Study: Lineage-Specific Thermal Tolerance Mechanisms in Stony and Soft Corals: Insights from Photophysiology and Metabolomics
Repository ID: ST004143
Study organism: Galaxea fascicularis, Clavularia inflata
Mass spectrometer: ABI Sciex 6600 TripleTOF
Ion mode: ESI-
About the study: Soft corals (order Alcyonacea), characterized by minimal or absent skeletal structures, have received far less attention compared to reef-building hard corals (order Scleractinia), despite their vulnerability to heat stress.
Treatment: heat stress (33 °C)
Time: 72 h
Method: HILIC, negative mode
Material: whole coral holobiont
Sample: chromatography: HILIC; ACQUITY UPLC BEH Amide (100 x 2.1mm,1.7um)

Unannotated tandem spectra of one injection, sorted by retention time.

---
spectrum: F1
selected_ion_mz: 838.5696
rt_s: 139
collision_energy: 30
mass: [826.608, 778.574, 764.528, 752.571, 301.217]
h: [4, 8, 100, 44, 3]

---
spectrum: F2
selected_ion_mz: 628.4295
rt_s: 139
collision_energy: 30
mass: [628.435, 552.182, 436.280, 403.274, 403.253, 267.270, 242.085]
h: [100, 3, 5, 4, 6, 1, 1]

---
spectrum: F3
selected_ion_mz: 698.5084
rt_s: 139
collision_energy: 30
mass: [698.507, 495.422]
h: [100, 11]

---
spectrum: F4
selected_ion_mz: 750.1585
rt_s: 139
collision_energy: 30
mass: [466.330, 464.318, 331.262, 303.231, 301.215]
h: [5, 9, 24, 100, 36]

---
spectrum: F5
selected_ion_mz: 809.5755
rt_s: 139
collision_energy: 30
mass: [809.572, 804.605, 765.562, 754.587, 752.576, 752.546, 730.572, 730.504, 720.500, 720.483, 331.253, 303.228, 42.001]
h: [15, 4, 7, 7, 5, 100, 54, 32, 27, 4, 5, 5, 3]

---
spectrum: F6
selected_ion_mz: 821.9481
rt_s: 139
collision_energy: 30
mass: [809.577, 771.569, 748.536, 748.506, 747.610, 747.578, 747.553, 61.988]
h: [100, 56, 62, 82, 55, 41, 27, 12]

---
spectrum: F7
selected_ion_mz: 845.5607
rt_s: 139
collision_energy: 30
mass: [824.582, 824.565, 813.587, 813.556, 783.570, 771.607, 771.586, 771.562, 770.573, 750.545, 749.582, 301.206]
h: [3, 3, 4, 3, 4, 3, 24, 25, 4, 100, 2, 2]

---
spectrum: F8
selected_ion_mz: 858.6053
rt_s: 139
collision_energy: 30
mass: [858.602, 784.571, 739.518, 739.496, 327.231, 255.230]
h: [22, 100, 3, 2, 17, 3]

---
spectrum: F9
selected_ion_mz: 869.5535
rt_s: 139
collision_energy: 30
mass: [858.615, 807.558, 795.571, 794.570, 784.585, 332.266, 331.261]
h: [2, 4, 100, 7, 3, 2, 3]

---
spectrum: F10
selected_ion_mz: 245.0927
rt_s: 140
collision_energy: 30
mass: [164.070, 155.031, 140.012, 97.046, 59.015]
h: [100, 97, 65, 62, 48]

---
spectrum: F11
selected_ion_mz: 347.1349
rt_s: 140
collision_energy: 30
mass: [265.142, 248.980, 176.046, 161.035, 149.035, 112.042, 106.029, 65.999]
h: [11, 11, 36, 9, 8, 100, 5, 82]

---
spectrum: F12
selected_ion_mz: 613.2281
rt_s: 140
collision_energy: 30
mass: [613.229, 581.202, 581.181, 555.306, 541.202, 537.227, 537.213, 537.200]
h: [100, 8, 1, 1, 1, 5, 2, 10]

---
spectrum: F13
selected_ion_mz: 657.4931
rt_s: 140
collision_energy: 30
mass: [657.495, 655.413, 577.246, 140.010]
h: [100, 1, 1, 1]

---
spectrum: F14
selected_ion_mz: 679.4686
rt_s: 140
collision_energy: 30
mass: [679.462, 657.500, 657.478, 395.266, 377.242, 78.959]
h: [100, 86, 20, 12, 73, 10]

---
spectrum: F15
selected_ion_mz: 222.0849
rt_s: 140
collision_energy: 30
mass: [61.990, 59.017]
h: [22, 100]

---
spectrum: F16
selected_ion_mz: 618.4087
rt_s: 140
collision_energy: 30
mass: [618.414, 438.300, 436.279, 253.091, 199.132, 171.098]
h: [100, 1, 16, 2, 69, 8]

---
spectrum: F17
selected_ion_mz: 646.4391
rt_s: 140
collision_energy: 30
mass: [646.442, 464.309, 446.311, 446.294, 199.133]
h: [100, 15, 7, 3, 48]

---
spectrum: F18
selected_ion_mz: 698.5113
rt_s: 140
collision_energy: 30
mass: [698.518, 495.435, 495.408, 279.232]
h: [100, 11, 7, 9]

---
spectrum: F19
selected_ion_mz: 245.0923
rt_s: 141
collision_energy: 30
mass: [164.071, 156.982, 140.016, 103.057, 97.039, 96.959, 91.056, 87.007, 61.990, 59.014]
h: [74, 27, 60, 7, 100, 14, 21, 20, 23, 81]

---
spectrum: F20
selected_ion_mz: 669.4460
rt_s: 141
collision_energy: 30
mass: [669.452, 609.182, 577.158, 565.204, 565.181, 557.260, 557.241, 550.199, 535.179, 533.168, 532.169, 531.168, 391.217, 255.231]
h: [4, 52, 3, 30, 3, 3, 6, 9, 3, 100, 12, 8, 9, 2]

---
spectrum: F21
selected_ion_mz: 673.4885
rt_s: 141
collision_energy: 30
mass: [669.481, 613.234, 537.213, 533.163, 436.284, 415.140, 397.144, 391.221, 275.211, 253.205, 140.013]
h: [25, 100, 4, 18, 4, 31, 4, 4, 3, 23, 14]

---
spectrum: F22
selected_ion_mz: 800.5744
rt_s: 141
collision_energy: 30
mass: [800.573, 750.542, 726.545, 277.215]
h: [7, 6, 100, 5]

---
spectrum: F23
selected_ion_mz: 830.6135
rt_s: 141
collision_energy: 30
mass: [830.612, 780.585, 768.588, 756.588, 726.546, 307.265]
h: [10, 3, 2, 100, 2, 2]

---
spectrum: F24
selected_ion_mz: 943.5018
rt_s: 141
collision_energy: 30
mass: [943.503, 883.551, 883.503, 869.595, 844.631, 844.603, 844.568, 770.609, 770.579, 752.579, 752.546, 751.547, 724.533, 724.477, 607.344, 415.146, 275.202, 175.027]
h: [100, 9, 14, 6, 8, 14, 7, 4, 11, 9, 5, 46, 5, 5, 6, 7, 4, 8]

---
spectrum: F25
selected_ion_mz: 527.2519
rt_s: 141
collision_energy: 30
mass: [527.257, 464.314, 331.256, 225.007]
h: [100, 1, 2, 1]

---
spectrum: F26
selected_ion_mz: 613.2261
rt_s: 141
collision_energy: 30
mass: [613.231, 611.275, 581.205, 581.186, 541.203, 540.195, 537.242, 537.206, 528.243, 527.266, 527.234, 283.121]
h: [100, 1, 3, 3, 2, 1, 1, 9, 1, 2, 1, 1]

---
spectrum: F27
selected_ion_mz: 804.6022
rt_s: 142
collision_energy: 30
mass: [804.605, 730.573, 281.245]
h: [10, 100, 3]

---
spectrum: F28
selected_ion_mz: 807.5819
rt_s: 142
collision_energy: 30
mass: [807.579, 804.605, 757.607, 757.581, 750.531, 745.588, 733.581, 733.554, 733.531, 732.581, 730.574, 730.535, 725.518, 687.540, 687.518, 686.519, 685.504, 659.492]
h: [52, 19, 12, 12, 20, 31, 74, 31, 18, 18, 100, 23, 14, 29, 14, 37, 14, 15]

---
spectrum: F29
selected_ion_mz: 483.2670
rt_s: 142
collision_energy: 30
mass: [483.273, 391.229, 255.232, 227.032, 152.996, 145.011]
h: [58, 3, 100, 8, 9, 3]

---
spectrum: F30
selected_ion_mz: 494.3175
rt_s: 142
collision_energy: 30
mass: [492.747, 423.288, 405.274, 283.265, 78.960]
h: [12, 100, 77, 97, 9]
